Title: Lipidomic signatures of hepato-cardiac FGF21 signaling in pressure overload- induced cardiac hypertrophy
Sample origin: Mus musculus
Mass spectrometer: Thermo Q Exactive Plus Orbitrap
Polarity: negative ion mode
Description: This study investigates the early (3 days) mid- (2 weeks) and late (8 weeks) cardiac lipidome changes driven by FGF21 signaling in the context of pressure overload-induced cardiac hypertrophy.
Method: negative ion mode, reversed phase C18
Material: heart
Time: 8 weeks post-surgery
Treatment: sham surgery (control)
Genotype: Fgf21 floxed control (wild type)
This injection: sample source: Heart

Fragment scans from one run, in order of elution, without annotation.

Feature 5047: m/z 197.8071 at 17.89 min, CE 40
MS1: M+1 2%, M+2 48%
+++ (above 20% of base peak): 61.9869 160.8412 162.8382 197.8075

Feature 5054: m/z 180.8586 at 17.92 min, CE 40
+++ (above 20% of base peak): 180.8584 | + (below 5%): 68.9943 79.9558 92.9927 104.9942 130.9909 132.9894 136.9826 140.9947 160.9848 161.0009 163.8867 164.8949

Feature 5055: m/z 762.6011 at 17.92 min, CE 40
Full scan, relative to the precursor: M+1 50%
+++ (above 20% of base peak): 61.9869

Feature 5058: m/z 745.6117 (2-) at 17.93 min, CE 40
+++ (above 20% of base peak): 699.6067 | ++ (5-20%): 104.3992 223.7941 258.4755 259.9553 310.1245 372.0076 455.3635 468.5275 540.9096 884.7441 1355.6597

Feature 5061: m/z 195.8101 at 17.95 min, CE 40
+++ (above 20% of base peak): 160.8412 195.8104 | ++ (5-20%): 61.9868 | + (below 5%): 158.8458 163.8885

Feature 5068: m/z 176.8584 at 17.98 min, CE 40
+++ (above 20% of base peak): 176.8580 | ++ (5-20%): 92.9944 159.8842 | + (below 5%): 113.0006 115.9191 116.9952 128.9944 133.0650 137.0009 141.8668 144.8912 156.9903 160.8915

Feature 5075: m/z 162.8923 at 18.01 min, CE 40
+++ (above 20% of base peak): 162.8926 | ++ (5-20%): 92.9943 116.9195 142.9918 145.8896 | + (below 5%): 57.0429 61.9869 68.9943 79.9559 91.0176 114.9989 118.9914 119.0122 119.0484

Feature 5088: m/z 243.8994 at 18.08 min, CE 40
+++ (above 20% of base peak): 61.9869 197.9059 | ++ (5-20%): 115.9195 159.8931 243.8998

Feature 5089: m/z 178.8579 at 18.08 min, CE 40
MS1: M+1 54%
+++ (above 20% of base peak): 178.8578 | ++ (5-20%): 161.8848 162.8925 | + (below 5%): 68.9942 90.9970 92.9943 116.9196 130.9915 138.9991 143.8644 158.9875 159.0053

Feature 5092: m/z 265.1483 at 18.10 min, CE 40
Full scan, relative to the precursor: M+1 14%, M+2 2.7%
+++ (above 20% of base peak): 96.9587 265.1482 | + (below 5%): 79.9557 216.9887 244.9849

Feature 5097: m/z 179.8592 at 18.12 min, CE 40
+++ (above 20% of base peak): 179.8585 | + (below 5%): 96.0441 135.0549 136.0759 144.8705 156.9301

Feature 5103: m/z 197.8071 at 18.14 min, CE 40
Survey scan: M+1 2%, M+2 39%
+++ (above 20% of base peak): 61.9869 160.8412 162.8383 197.8074

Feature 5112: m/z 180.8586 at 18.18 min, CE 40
+++ (above 20% of base peak): 180.8585 | + (below 5%): 68.9943 79.9559 92.9923 132.9893 136.9828 139.0745 140.9948 160.9849 161.0017 163.8869 164.8949

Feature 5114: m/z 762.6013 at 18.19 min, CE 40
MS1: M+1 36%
+++ (above 20% of base peak): 61.9869

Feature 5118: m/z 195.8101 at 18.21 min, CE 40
+++ (above 20% of base peak): 160.8412 195.8104 | ++ (5-20%): 61.9868

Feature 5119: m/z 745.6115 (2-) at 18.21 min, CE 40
+++ (above 20% of base peak): 699.6027 | ++ (5-20%): 132.1976 152.5634 159.4543 181.2935 212.8783 216.2254 217.6807 548.4624 637.3546 941.9333 1093.5259 1429.0895 1479.0823

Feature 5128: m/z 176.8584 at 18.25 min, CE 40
+++ (above 20% of base peak): 176.8580 | ++ (5-20%): 92.9943 159.8844 160.8916 | + (below 5%): 70.9924 109.0390 113.0008 115.9195 128.9942 137.0009 141.8669 156.9898

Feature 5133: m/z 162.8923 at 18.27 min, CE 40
+++ (above 20% of base peak): 162.8927 | ++ (5-20%): 92.9944 116.9195 118.9912 142.9917 145.8897 | + (below 5%): 61.9870 68.9942 79.9558 91.0176 94.9928 99.0037 119.0125 135.0437

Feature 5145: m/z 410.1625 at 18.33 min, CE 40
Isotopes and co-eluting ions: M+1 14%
+++ (above 20% of base peak): 183.0112 325.1848 | ++ (5-20%): 61.9869 197.0271 410.1634 | + (below 5%): 162.9536 184.0180 196.0563 328.9982

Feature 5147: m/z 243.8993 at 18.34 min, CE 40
+++ (above 20% of base peak): 61.9868 | ++ (5-20%): 115.9194 159.8928 197.9060 243.8998 | + (below 5%): 151.9128 200.0913 200.8510

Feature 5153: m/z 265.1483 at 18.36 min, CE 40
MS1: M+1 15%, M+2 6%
+++ (above 20% of base peak): 96.9587 265.1482 | + (below 5%): 79.9559 178.9918 216.9896 244.9852

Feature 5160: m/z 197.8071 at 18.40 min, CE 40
+++ (above 20% of base peak): 160.8412 162.8382 197.8075 | ++ (5-20%): 61.9868

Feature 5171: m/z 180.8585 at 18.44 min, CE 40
+++ (above 20% of base peak): 180.8583 | ++ (5-20%): 79.9558 | + (below 5%): 66.9972 68.9940 92.9926 94.9926 132.9894 136.9827 140.9945 160.9851 161.0011 163.8867 164.8950

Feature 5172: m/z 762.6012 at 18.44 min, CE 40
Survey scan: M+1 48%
+++ (above 20% of base peak): 61.9869

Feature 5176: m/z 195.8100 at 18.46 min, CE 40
+++ (above 20% of base peak): 160.8412 195.8105 | ++ (5-20%): 61.9868

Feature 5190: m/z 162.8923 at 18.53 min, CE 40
+++ (above 20% of base peak): 92.9943 162.8926 | ++ (5-20%): 116.9194 142.9915 145.8895 | + (below 5%): 61.9869 68.9942 79.9558 91.0176 94.9924 114.9988 118.9913 119.0123 119.0494

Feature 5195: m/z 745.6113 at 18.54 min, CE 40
+++ (above 20% of base peak): 60.9647 61.9868 83.0510 105.0650 238.7744 282.9743 306.8692 440.4725 699.6071

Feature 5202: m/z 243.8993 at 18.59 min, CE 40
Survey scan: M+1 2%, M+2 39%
+++ (above 20% of base peak): 61.9868 197.9059 | ++ (5-20%): 115.9194 159.8929 243.8997 | + (below 5%): 200.0905

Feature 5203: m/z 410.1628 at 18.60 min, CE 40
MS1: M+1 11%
+++ (above 20% of base peak): 183.0111 325.1849 | ++ (5-20%): 61.9870 197.0276 410.1616 | + (below 5%): 198.0345 253.0521 273.1717 343.9367

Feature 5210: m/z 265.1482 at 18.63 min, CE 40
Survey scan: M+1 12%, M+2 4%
+++ (above 20% of base peak): 96.9587 265.1481 | + (below 5%): 79.9559 216.9890 244.9844

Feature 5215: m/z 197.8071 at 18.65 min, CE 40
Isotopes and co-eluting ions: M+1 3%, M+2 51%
+++ (above 20% of base peak): 160.8412 162.8382 197.8074 | ++ (5-20%): 61.9868

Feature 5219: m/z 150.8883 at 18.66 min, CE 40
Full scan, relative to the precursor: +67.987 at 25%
+++ (above 20% of base peak): 118.8984 | ++ (5-20%): 150.8886 | + (below 5%): 115.9193

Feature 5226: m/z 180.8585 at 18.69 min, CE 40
+++ (above 20% of base peak): 180.8583 | ++ (5-20%): 79.9558 | + (below 5%): 68.9942 92.9923 94.9927 104.9943 132.9896 136.9824 140.9944 160.9851 161.0022 163.8866 164.8934

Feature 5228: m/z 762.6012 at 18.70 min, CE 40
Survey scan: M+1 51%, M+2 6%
+++ (above 20% of base peak): 61.9868

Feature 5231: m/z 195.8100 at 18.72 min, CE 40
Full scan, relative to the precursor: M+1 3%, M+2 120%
+++ (above 20% of base peak): 160.8411 195.8104 | ++ (5-20%): 61.9868 | + (below 5%): 163.8887

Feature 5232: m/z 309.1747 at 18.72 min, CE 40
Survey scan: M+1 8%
+++ (above 20% of base peak): 96.9587 309.1769 | ++ (5-20%): 79.9557 204.9895 | + (below 5%): 95.9507 122.9748 164.9962 183.0119 200.9974 209.0032 224.9976 240.9918 268.9836 288.9878

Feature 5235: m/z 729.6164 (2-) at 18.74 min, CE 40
+++ (above 20% of base peak): 104.4519 117.4839 197.9844 271.7625 325.1842 453.7033 499.4819 504.5471 524.3242 681.5754 683.6112 1062.2375

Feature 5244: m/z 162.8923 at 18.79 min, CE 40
+++ (above 20% of base peak): 92.9943 162.8926 | ++ (5-20%): 116.9198 142.9917 145.8899 | + (below 5%): 61.9868 68.9944 70.0230 79.9559 94.9930 118.9914 119.0491 121.0395 144.0838

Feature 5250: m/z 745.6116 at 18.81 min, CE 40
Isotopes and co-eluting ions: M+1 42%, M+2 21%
+++ (above 20% of base peak): 61.9867 64.0446 126.1571 237.0086 699.6093

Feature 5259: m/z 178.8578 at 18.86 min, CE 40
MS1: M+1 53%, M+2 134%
+++ (above 20% of base peak): 178.8577 | ++ (5-20%): 92.9945 161.8848 162.8926 | + (below 5%): 68.9941 79.9554 90.9967 111.0037 116.9197 130.9917 138.9993 143.8633 158.9868 159.0055

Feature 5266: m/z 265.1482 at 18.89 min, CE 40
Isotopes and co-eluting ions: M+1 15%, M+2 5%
+++ (above 20% of base peak): 96.9587 265.1480 | + (below 5%): 79.9558 178.9919 216.9893 244.9847

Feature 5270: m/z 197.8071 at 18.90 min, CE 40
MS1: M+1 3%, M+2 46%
+++ (above 20% of base peak): 160.8412 162.8382 197.8074 | ++ (5-20%): 61.9869

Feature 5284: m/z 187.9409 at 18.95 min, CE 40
+++ (above 20% of base peak): 99.9244 115.9193 143.8979 159.8930 | ++ (5-20%): 58.0284 116.9272 160.8918 | + (below 5%): 144.8968 144.9220

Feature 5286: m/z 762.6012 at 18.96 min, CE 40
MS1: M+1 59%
+++ (above 20% of base peak): 61.9868

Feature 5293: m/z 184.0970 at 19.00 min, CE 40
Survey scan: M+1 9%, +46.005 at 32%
+++ (above 20% of base peak): 83.0488 86.0233 97.0646 140.8987 156.8938 167.0705 184.0967 | ++ (5-20%): 57.0330 61.9868 107.0487 122.0964 123.0800 | + (below 5%): 99.9244 140.1075

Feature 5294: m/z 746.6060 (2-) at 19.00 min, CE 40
+++ (above 20% of base peak): 125.0092 174.8497 223.2939 306.3441 493.2426 700.6024 850.3450 854.9229 1093.6577

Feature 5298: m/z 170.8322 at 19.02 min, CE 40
+++ (above 20% of base peak): 82.9925 92.9942 102.9985 104.9943 120.9891 130.9937 142.9915 151.0006 170.8328 | ++ (5-20%): 70.0141 86.0235 95.9139 131.0102 151.0191

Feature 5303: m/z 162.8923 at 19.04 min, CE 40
+++ (above 20% of base peak): 162.8925 | ++ (5-20%): 92.9943 142.9917 145.8896 | + (below 5%): 68.9943 91.0175 94.9931 114.9987 118.9913 119.0245 119.0484 121.0391 135.0438 143.0100

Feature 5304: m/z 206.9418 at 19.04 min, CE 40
+++ (above 20% of base peak): 164.8946 | ++ (5-20%): 92.9945 116.9942 118.9918 162.9820 166.9917 186.9989 206.9423 | + (below 5%): 68.9941 79.9559 102.9986 123.0047 143.0494 148.8996

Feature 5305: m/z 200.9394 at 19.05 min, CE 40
+++ (above 20% of base peak): 158.8921 | ++ (5-20%): 99.9244 101.0706 130.0501 180.9906 200.9397 | + (below 5%): 115.9193 132.9896 141.8893 142.8974 159.8931 160.9847 161.0013 181.0083

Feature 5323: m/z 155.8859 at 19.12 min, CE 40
+++ (above 20% of base peak): 155.8860 | ++ (5-20%): 139.8909 | + (below 5%): 57.9742 58.0283 84.0440 85.0279 99.9244 110.0600 113.9248

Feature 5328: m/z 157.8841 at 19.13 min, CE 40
+++ (above 20% of base peak): 58.0283 116.0704 157.8843 | ++ (5-20%): 114.0911 140.0706 141.8893 | + (below 5%): 68.0491 69.9941 98.0596 99.9243 112.0754 113.9247 115.9194

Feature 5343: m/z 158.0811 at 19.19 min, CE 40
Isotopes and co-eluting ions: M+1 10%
+++ (above 20% of base peak): 115.9194 | ++ (5-20%): 58.0283 116.0704 141.8893 158.0811 | + (below 5%): 98.0598 99.9241 100.9322 114.0912 116.9272 140.0708 142.8901

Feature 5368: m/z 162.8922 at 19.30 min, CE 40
+++ (above 20% of base peak): 162.8925 | ++ (5-20%): 145.8896 | + (below 5%): 92.9942 119.0486 121.0393 142.9917

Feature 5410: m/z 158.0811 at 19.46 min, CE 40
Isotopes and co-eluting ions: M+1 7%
+++ (above 20% of base peak): 58.0283 115.9194 116.0703 | ++ (5-20%): 114.0912 140.0703 141.8893 158.0813 | + (below 5%): 98.0597 99.9243 100.9321 116.9271 142.8902

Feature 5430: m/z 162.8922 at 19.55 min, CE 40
+++ (above 20% of base peak): 162.8925 | ++ (5-20%): 145.8895 | + (below 5%): 69.0740 91.0172 92.9943 116.9196 118.9914 142.9919

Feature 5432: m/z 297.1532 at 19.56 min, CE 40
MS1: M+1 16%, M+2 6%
+++ (above 20% of base peak): 183.0114 297.1528 | ++ (5-20%): 197.0275 | + (below 5%): 76.8869 119.0481 184.0193 193.8886 195.9282 199.8500 228.9904 256.9850 276.9905

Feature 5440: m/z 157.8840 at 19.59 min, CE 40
+++ (above 20% of base peak): 58.0283 116.0704 157.8843 | ++ (5-20%): 114.0912 140.0705 141.8893 | + (below 5%): 66.0336 98.0596 99.9242 107.8736 112.0758 113.9248 115.9193 139.8329

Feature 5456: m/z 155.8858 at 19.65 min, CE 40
+++ (above 20% of base peak): 155.8860 | ++ (5-20%): 139.8908 | + (below 5%): 58.0284 79.0114 84.0440 125.8729 133.9932

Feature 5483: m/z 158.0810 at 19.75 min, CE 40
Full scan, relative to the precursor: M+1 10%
+++ (above 20% of base peak): 58.0283 115.9194 116.0704 | ++ (5-20%): 114.0913 140.0705 141.8893 158.0813 | + (below 5%): 98.0597 99.9244 116.9270 142.8901

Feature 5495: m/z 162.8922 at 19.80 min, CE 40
+++ (above 20% of base peak): 162.8926 | ++ (5-20%): 145.8895 | + (below 5%): 92.9942 114.9983 116.9197 118.9915 119.0489 142.9917

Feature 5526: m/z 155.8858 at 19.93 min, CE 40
+++ (above 20% of base peak): 155.8860 | ++ (5-20%): 139.8909 | + (below 5%): 54.9934 58.0281 67.0434 70.0977 82.0792 84.0440 85.0277
